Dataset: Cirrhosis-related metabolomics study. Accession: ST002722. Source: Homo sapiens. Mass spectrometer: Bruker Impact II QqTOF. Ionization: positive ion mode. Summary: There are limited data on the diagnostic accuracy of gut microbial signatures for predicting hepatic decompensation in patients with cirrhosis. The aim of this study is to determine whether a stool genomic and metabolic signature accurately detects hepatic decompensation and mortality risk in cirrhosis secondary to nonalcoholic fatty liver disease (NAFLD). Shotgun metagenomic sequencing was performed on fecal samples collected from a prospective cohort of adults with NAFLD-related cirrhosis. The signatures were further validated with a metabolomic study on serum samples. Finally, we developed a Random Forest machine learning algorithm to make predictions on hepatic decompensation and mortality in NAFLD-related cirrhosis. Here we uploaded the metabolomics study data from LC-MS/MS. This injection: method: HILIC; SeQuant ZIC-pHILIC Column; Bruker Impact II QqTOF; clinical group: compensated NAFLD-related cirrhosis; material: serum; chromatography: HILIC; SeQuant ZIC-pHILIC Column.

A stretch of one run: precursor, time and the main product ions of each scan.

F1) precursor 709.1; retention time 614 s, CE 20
m/z,int
177.0,0.35
179.0,0.21
336.1,0.76
338.1,1.00
340.1,0.42
389.1,0.20
391.1,0.37
393.1,0.19
442.1,0.23
444.1,0.52
446.1,0.33
495.1,0.15
497.1,0.40
499.1,0.35

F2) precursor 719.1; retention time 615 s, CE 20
m/z,int
179.0,0.24
338.1,0.26
340.1,0.94
342.1,1.00
344.0,0.34
393.1,0.17
395.1,0.32
397.1,0.17
446.1,0.16
448.1,0.41
450.1,0.31
501.1,0.28
503.1,0.39
505.1,0.17

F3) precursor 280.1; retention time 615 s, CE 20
m/z,int
72.1,0.34
150.1,0.67
198.1,0.19
216.1,0.46
244.1,0.35
262.1,1.00

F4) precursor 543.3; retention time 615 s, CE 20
m/z,int
147.1,1.00

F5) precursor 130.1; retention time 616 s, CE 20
m/z,int
84.0,1.00
85.0,0.03
85.1,0.05
130.1,0.11

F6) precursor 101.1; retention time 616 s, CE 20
m/z,int
84.0,1.00

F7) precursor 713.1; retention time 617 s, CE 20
m/z,int
177.1,0.49
179.0,0.57
336.1,0.37
338.1,1.00
340.1,0.95
342.1,0.29
391.1,0.44
393.1,0.52
444.1,0.47
446.1,0.69
448.1,0.36
497.1,0.31
499.1,0.62
501.1,0.39

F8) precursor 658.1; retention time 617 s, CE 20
m/z,int
338.1,1.00
340.1,0.80

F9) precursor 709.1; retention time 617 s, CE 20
m/z,int
177.0,0.49
179.0,0.29
336.1,0.64
338.1,1.00
340.1,0.44
389.1,0.22
391.1,0.44
393.1,0.26
442.1,0.25
444.1,0.56
446.1,0.34
495.1,0.17
497.1,0.49
499.1,0.38

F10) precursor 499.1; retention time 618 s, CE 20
m/z,int
179.0,1.00

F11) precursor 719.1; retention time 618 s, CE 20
m/z,int
179.0,0.24
181.0,0.20
287.1,0.17
338.1,0.32
340.1,1.00
342.1,0.86
344.0,0.33
393.1,0.21
395.1,0.26
446.1,0.19
448.1,0.42
450.1,0.37
501.1,0.28
503.1,0.45

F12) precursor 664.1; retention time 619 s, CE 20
m/z,int
655.8,1.00

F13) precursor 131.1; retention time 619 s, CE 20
m/z,int
71.1,0.10
84.0,1.00
85.0,0.03
85.1,0.05
88.1,0.03

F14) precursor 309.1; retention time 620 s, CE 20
m/z,int
84.0,0.27
85.0,0.17
97.0,0.14
126.1,0.26
130.1,1.00
147.1,0.67
172.1,0.14
189.1,0.21
208.1,0.09
225.1,0.11
291.1,0.13
309.1,0.18

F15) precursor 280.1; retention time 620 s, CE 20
m/z,int
72.1,0.38
84.1,0.13
114.1,0.09
118.1,0.19
130.1,0.18
150.1,0.50
161.1,0.13
198.1,0.10
203.1,0.15
216.1,0.47
244.1,0.32
262.1,1.00
263.1,0.17

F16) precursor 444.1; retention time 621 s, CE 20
m/z,int
177.0,1.00
179.0,0.92

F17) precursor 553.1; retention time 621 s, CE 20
m/z,int
71.0,0.52
177.0,0.43
179.0,0.49
311.6,0.42
312.6,0.47
336.1,0.27
337.1,0.29
338.1,1.00
339.1,0.49
340.1,0.77
342.1,0.34
364.6,0.29
365.6,0.27
446.1,0.31

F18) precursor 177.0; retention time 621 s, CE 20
m/z,int
70.1,1.00
84.1,0.25
85.0,0.22
113.1,0.43
159.1,0.36

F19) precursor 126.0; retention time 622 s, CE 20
m/z,int
71.1,0.57
84.0,1.00
108.0,0.50
126.0,0.67

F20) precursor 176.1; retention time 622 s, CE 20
m/z,int
70.1,1.00
84.1,0.08
113.1,0.50
114.1,0.09
116.1,0.08
159.1,0.36

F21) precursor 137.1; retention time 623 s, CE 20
m/z,int
94.1,0.39
137.1,1.00

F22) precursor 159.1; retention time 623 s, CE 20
m/z,int
70.1,1.00
113.1,0.21

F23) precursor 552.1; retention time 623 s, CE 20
m/z,int
71.0,0.50
73.0,0.30
177.0,0.57
179.0,0.53
285.1,0.27
311.6,0.29
336.1,0.38
337.1,0.34
338.1,1.00
339.1,0.62
340.1,0.74
342.0,0.34
365.6,0.27
366.6,0.30

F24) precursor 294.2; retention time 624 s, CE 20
m/z,int
86.1,0.14
88.0,0.14
97.0,0.15
132.1,0.19
144.1,0.12
230.1,0.40
258.1,0.31
276.2,1.00
277.2,0.14

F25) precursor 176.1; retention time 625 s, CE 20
m/z,int
70.1,1.00
71.1,0.03
113.1,0.47
114.1,0.06
114.1,0.03
115.1,0.07
116.1,0.05
159.1,0.38
160.1,0.03

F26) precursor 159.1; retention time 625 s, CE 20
m/z,int
70.1,1.00
113.1,0.27

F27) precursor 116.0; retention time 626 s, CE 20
m/z,int
70.1,1.00
72.1,0.63

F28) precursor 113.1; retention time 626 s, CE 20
m/z,int
70.1,1.00
113.1,0.49

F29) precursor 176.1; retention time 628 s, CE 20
m/z,int
70.1,1.00
71.1,0.04
113.1,0.45
114.1,0.07
114.1,0.02
115.1,0.06
116.1,0.08
159.1,0.38
160.1,0.02

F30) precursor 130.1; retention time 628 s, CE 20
m/z,int
68.0,0.08
70.0,0.05
70.1,0.03
71.1,1.00
72.1,0.04
74.0,0.62
84.0,0.20
85.1,0.22
87.1,0.15
88.0,0.04
88.1,0.20
113.1,0.10
116.0,0.06
130.1,0.35

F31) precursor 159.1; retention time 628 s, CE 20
m/z,int
70.1,1.00
71.1,0.04
71.1,0.07
113.1,0.54
114.1,0.06
159.1,0.05

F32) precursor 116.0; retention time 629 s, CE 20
m/z,int
70.1,1.00
72.1,0.52

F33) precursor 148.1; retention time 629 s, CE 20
m/z,int
84.0,1.00
85.1,0.04
101.0,0.02
101.1,0.03
102.1,0.09
130.1,0.27

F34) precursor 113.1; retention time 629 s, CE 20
m/z,int
70.1,1.00
113.1,0.25

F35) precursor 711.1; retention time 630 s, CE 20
m/z,int
177.0,0.36
179.0,0.33
336.1,0.50
338.1,1.00
340.1,0.55
391.1,0.37
393.1,0.27
442.1,0.14
444.1,0.38
446.1,0.44
448.1,0.16
497.1,0.31
499.1,0.41
501.1,0.19

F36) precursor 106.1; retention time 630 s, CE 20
m/z,int
88.0,1.00

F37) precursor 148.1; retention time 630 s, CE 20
m/z,int
84.0,1.00
85.1,0.05
101.0,0.02
102.1,0.13
130.1,0.23

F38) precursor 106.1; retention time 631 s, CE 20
m/z,int
70.0,0.95
88.0,1.00

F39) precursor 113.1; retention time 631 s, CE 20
m/z,int
70.1,1.00

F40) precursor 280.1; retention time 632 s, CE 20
m/z,int
72.1,0.33
84.1,0.15
87.1,0.09
97.0,0.09
114.1,0.09
118.1,0.16
130.1,0.14
133.1,0.28
148.1,0.16
198.1,0.14
216.1,0.45
244.1,0.30
262.1,1.00
263.1,0.18

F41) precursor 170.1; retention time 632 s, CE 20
m/z,int
83.1,0.20
95.1,0.21
124.1,1.00
125.1,0.17

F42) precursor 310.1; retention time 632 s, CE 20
m/z,int
84.0,0.15
86.1,0.14
87.1,0.11
97.0,0.16
126.1,0.14
130.1,0.37
130.1,0.14
132.1,0.22
133.1,1.00
147.1,0.16
273.1,0.08
274.1,0.07
291.1,0.09
292.1,0.31

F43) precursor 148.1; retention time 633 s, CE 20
m/z,int
84.0,1.00
85.0,0.02
85.1,0.05
102.1,0.18
130.1,0.20

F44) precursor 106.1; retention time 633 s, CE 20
m/z,int
70.0,1.00
88.0,0.64

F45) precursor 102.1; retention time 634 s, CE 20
m/z,int
84.0,1.00

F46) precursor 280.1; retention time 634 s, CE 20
m/z,int
72.1,0.31
84.1,0.12
97.0,0.09
102.1,0.08
118.1,0.20
130.1,0.10
130.1,0.15
133.1,0.35
148.1,0.25
198.1,0.12
216.1,0.49
244.1,0.29
262.1,1.00
263.1,0.13

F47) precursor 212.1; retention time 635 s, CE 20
m/z,int
72.1,0.11
88.0,0.16
90.1,0.08
106.1,1.00
123.0,0.13
168.1,0.04
212.1,0.45

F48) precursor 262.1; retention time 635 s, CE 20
m/z,int
72.1,0.35
133.1,1.00
262.1,0.42

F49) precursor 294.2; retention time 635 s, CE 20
m/z,int
84.0,0.22
85.0,0.11
86.1,0.23
88.0,0.13
98.1,0.11
102.1,0.12
130.1,0.21
132.1,0.14
148.1,0.56
212.1,0.13
230.1,0.47
258.1,0.28
276.2,1.00
277.2,0.10

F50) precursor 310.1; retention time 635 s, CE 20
m/z,int
84.0,0.35
97.0,0.56
130.1,1.00
133.1,0.52
142.1,0.23
147.1,0.39
208.1,0.20
225.1,0.23
226.1,0.20
273.1,0.67
274.1,0.32
291.1,0.29
292.1,0.91
294.1,0.23

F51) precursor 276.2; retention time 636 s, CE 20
m/z,int
84.0,1.00
84.1,0.19
101.1,0.18
128.1,0.20
130.1,0.98
147.1,0.73
170.0,0.19
260.1,0.37
262.1,0.62

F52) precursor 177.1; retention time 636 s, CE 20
m/z,int
70.1,1.00
71.1,0.04
86.1,0.02
113.1,0.45
114.1,0.07
114.1,0.02
115.1,0.07
116.1,0.08
159.1,0.43
160.1,0.04

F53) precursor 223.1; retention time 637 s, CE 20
m/z,int
85.0,0.96
97.0,1.00
144.1,0.91

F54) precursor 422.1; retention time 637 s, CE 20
m/z,int
143.0,0.15
258.1,0.16
422.1,1.00

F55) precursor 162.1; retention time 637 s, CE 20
m/z,int
98.1,1.00
103.0,0.22
116.1,0.28
162.1,0.35

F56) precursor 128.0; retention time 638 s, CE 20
m/z,int
68.0,0.08
70.1,0.05
71.1,0.74
84.0,1.00
85.1,0.15
88.1,0.19
113.1,0.09

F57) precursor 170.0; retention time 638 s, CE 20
m/z,int
83.1,0.25
96.1,0.17
124.1,1.00
170.1,0.16

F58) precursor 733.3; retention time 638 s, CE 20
m/z,int
733.3,1.00

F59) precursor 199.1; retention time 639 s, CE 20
m/z,int
85.0,1.00
97.0,0.29
127.0,0.35
145.1,0.32

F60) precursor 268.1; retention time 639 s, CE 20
m/z,int
85.0,0.31
106.1,1.00
202.1,0.23
212.1,0.51
248.1,0.30

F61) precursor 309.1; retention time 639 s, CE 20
m/z,int
84.0,0.37
97.0,0.60
114.1,0.24
126.1,0.18
130.1,1.00
142.1,0.21
147.1,0.29
203.1,0.18
208.1,0.32
225.1,0.35
273.1,0.88
291.1,0.63
292.1,0.53
309.1,0.39

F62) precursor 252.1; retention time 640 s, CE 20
m/z,int
90.1,0.36
97.0,0.25
102.1,0.47
143.1,0.18
148.1,0.40
161.1,0.20
188.1,0.30
216.1,0.59
234.1,1.00

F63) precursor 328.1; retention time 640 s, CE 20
m/z,int
120.1,0.30
132.1,0.14
148.1,0.17
264.1,0.27
292.1,0.23
310.1,1.00
311.1,0.17

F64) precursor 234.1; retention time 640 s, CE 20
m/z,int
128.0,1.00

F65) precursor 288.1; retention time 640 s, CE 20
m/z,int
72.1,0.15
84.0,0.16
85.0,0.09
88.0,0.10
102.1,0.07
106.1,1.00
115.1,0.05
126.0,0.31
138.0,0.05
168.0,0.10
169.1,0.06
175.1,0.05
223.1,0.06
270.1,0.05

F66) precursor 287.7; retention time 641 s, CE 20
m/z,int
72.1,0.15
84.0,0.25
85.0,0.10
88.0,0.09
102.1,0.07
106.1,1.00
126.0,0.31
141.1,0.06
168.0,0.11
169.1,0.07
175.1,0.07
194.6,0.09
223.1,0.06
270.1,0.08

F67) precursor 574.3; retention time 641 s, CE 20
m/z,int
574.3,1.00

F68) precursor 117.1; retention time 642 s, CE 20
m/z,int
70.1,1.00
72.1,0.44

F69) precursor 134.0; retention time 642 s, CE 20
m/z,int
70.0,0.07
74.0,1.00
87.1,0.19
88.0,0.09
116.0,0.08

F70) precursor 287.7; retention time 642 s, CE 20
m/z,int
72.1,0.16
84.0,0.29
85.0,0.11
102.1,0.09
106.1,1.00
115.1,0.08
126.0,0.43
138.0,0.06
141.1,0.06
168.0,0.15
169.1,0.08
175.1,0.12
252.1,0.06
270.1,0.06

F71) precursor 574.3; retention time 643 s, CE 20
m/z,int
574.3,1.00

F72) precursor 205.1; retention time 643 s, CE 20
m/z,int
76.0,0.37
84.0,1.00
85.0,0.35
130.1,0.59

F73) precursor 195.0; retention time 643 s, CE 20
m/z,int
73.0,0.40
85.0,0.47
105.0,1.00

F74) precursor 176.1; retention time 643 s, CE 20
m/z,int
70.1,1.00
74.0,0.11
88.0,0.11
113.1,0.49
116.1,0.11
118.1,0.25
134.1,0.12
159.1,0.35

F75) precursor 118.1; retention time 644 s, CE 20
m/z,int
118.1,1.00

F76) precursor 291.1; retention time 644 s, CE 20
m/z,int
86.1,0.24
87.0,0.07
88.0,0.09
127.0,0.07
132.1,0.13
161.1,0.13
212.1,0.14
230.1,0.34
258.1,0.30
276.1,1.00

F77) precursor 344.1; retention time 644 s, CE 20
m/z,int
326.1,1.00

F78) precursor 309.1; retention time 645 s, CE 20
m/z,int
81.0,0.15
84.0,0.25
97.0,0.65
114.1,0.13
130.1,1.00
142.1,0.17
147.1,0.18
192.1,0.13
208.1,0.32
225.1,0.37
273.1,0.97
291.1,0.59
292.1,0.11
309.1,0.43

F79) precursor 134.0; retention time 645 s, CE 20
m/z,int
70.0,0.15
74.0,1.00
87.1,0.10
88.0,0.32

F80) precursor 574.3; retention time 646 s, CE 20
m/z,int
574.3,1.00

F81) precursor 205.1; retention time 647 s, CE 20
m/z,int
76.0,0.45
84.0,1.00
85.0,0.45
130.1,0.44
142.1,0.44

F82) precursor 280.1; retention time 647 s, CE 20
m/z,int
72.1,0.27
84.1,0.11
85.0,0.07
97.0,0.10
102.1,0.09
114.1,0.08
118.1,0.14
130.1,0.09
161.1,0.08
198.1,0.12
216.1,0.45
244.1,0.30
262.1,1.00
263.1,0.12

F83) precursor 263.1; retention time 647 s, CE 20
m/z,int
203.1,1.00

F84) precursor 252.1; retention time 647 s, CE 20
m/z,int
74.1,0.20
90.1,0.22
102.1,0.37
188.1,0.31
216.1,0.40
234.1,1.00

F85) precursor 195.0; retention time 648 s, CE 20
m/z,int
105.0,1.00

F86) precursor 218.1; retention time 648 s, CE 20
m/z,int
70.1,0.74
175.1,1.00

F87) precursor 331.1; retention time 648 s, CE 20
m/z,int
311.1,0.76
331.1,1.00

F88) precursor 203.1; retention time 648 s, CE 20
m/z,int
84.0,1.00
85.0,0.69

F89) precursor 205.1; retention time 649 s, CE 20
m/z,int
84.0,1.00
85.0,0.53

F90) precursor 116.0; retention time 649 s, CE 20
m/z,int
70.1,1.00

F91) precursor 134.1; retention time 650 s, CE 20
m/z,int
70.0,0.12
74.0,1.00
88.0,0.35
